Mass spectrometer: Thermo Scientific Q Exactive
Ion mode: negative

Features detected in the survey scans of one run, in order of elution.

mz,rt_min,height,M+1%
256.236,5.75,8.2e4,-
297.153,5.75,6.7e4,-
306.076,5.75,5.9e4,-
175.061,5.75,4.5e4,-
283.028,5.76,2.9e5,-
307.997,5.76,1.6e5,-
519.347,5.76,9.9e4,-
124.052,5.76,7.8e4,-
361.186,5.76,7.5e4,-
138.988,5.77,2.9e5,-
328.984,5.77,1.6e5,-
225.994,5.77,1.4e5,-
137.991,5.77,1.2e5,-
139.748,5.77,9.3e4,-
346.019,5.78,2.4e5,-
365.032,5.78,1.5e5,-
97.026,5.78,8.2e4,-
895.017,5.79,2.9e5,-
686.519,5.79,2.5e5,-
140.856,5.79,2.4e5,-
428.022,5.79,2.1e5,-
282.975,5.79,1.9e5,-
140.974,5.79,1.3e5,-
142.966,5.79,9.3e4,-
140.989,5.80,2.4e5,-
986.010,5.80,2.2e5,-
142.303,5.80,8.0e4,-
212.090,5.80,7.6e4,-
444.984,5.81,3.5e5,-
198.975,5.81,3.0e5,-
82.003,5.81,2.0e5,-
727.520,5.82,3.4e5,-
209.999,5.82,2.0e5,-
140.985,5.82,1.8e5,-
538.018,5.82,6.0e4,-
551.452,5.83,2.5e5,-
701.022,5.83,2.3e5,-
633.552,5.83,1.5e5,-
203.032,5.84,2.7e5,-
388.277,5.84,8.6e4,-
632.524,5.85,3.0e5,-
714.424,5.85,2.1e5,-
141.058,5.85,2.0e5,-
608.990,5.85,1.7e5,-
141.059,5.85,1.4e5,-
867.016,5.85,9.9e4,-
577.548,5.85,9.7e4,-
222.983,5.85,9.1e4,-
446.982,5.85,7.5e4,-
80.925,5.85,7.0e4,-
526.987,5.86,3.0e5,-
197.043,5.86,9.5e4,-
224.130,5.86,7.2e4,-
225.027,5.87,3.2e5,-
141.040,5.87,3.1e5,-
364.979,5.87,2.0e5,-
635.014,5.87,1.1e5,-
715.645,5.88,1.1e5,-
223.916,5.88,7.8e4,-
897.498,5.89,3.6e5,-
537.016,5.89,3.5e5,-
963.051,5.89,3.4e5,-
551.441,5.89,3.3e5,-
633.539,5.89,2.2e5,-
691.187,5.89,2.1e5,-
798.544,5.89,1.9e5,-
85.595,5.89,7.6e4,-
809.523,5.90,3.3e5,-
113.993,5.90,1.0e5,-
973.027,5.90,2.4e5,-
130.060,5.90,7.8e4,-
124.002,5.91,2.3e5,-
904.008,5.91,1.7e5,-
973.527,5.91,8.7e4,-
657.999,5.92,2.0e5,-
140.009,5.92,2.0e5,-
692.072,5.92,1.7e5,-
190.015,5.92,1.6e5,-
610.069,5.93,2.5e5,-
727.520,5.93,2.4e5,-
932.526,5.93,2.3e5,-
891.525,5.93,2.0e5,-
82.003,5.93,2.0e5,-
619.019,5.93,1.9e5,-
986.011,5.93,1.7e5,-
201.057,5.94,3.0e5,-
157.012,5.95,1.4e5,-
591.024,5.96,2.6e5,-
140.009,5.96,2.1e5,-
862.004,5.96,1.5e5,-
769.022,5.96,1.3e5,-
892.027,5.96,7.0e4,-
850.524,5.97,3.3e5,-
604.014,5.97,2.9e5,-
780.000,5.98,1.8e5,-
140.749,5.98,1.2e5,-
282.975,6.00,6.6e4,-
125.993,6.00,6.5e4,-
468.707,6.01,2.8e5,-
740.002,6.01,1.8e5,-
